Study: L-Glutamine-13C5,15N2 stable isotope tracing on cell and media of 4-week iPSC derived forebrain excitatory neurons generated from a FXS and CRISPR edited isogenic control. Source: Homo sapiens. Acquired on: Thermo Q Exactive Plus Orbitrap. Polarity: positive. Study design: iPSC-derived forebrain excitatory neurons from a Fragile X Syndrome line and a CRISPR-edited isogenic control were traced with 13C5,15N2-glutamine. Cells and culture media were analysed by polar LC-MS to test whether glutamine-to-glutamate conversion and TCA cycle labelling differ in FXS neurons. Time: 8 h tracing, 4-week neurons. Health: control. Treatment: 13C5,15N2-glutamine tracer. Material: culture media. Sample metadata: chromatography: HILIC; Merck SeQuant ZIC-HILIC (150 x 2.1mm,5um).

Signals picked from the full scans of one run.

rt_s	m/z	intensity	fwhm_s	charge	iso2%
267	245.118	5.9e4	10	-	-
267	302.196	5.9e4	68	-	-
267	122.060	5.4e4	29	-	-
267	83.049	4.9e4	20	-	-
267	185.129	4.3e4	22	-	-
267	127.123	4.2e4	14	-	-
268	220.109	6.0e5	23	1	-
268	221.116	4.1e5	38	-	-
268	461.211	2.8e5	25	1	-
268	220.104	2.5e5	26	-	-
268	160.097	1.7e5	43	-	-
268	124.076	1.3e5	52	-	-
268	275.075	1.2e5	20	-	-
268	323.095	1.2e5	14	-	-
268	265.176	1.0e5	29	-	-
268	136.048	1.0e5	17	-	-
268	368.153	6.6e4	13	-	-
268	311.269	4.8e4	19	-	-
268	229.119	4.3e4	13	-	-
270	220.101	1.7e5	30	-	-
270	116.035	1.0e5	33	-	-
270	162.113	7.8e4	10	-	-
270	103.087	7.3e4	36	-	-
270	230.139	5.4e4	10	-	-
271	223.950	6.6e4	38	-	-
271	168.150	6.1e4	16	-	-
271	225.196	5.2e4	23	-	-
273	90.055	5.8e5	6	-	-
273	258.074	4.3e5	40	-	-
273	244.104	1.3e5	35	-	-
273	354.120	9.2e4	43	-	-
273	83.086	7.5e4	55	-	-
273	328.296	6.8e4	79	-	-
273	195.088	6.4e4	14	-	-
273	222.110	4.8e4	13	-	-
274	423.206	1.5e5	10	-	-
274	278.248	1.3e5	82	-	-
274	593.134	9.4e4	17	-	-
274	375.098	7.2e4	17	-	-
274	369.428	6.6e4	12	-	-
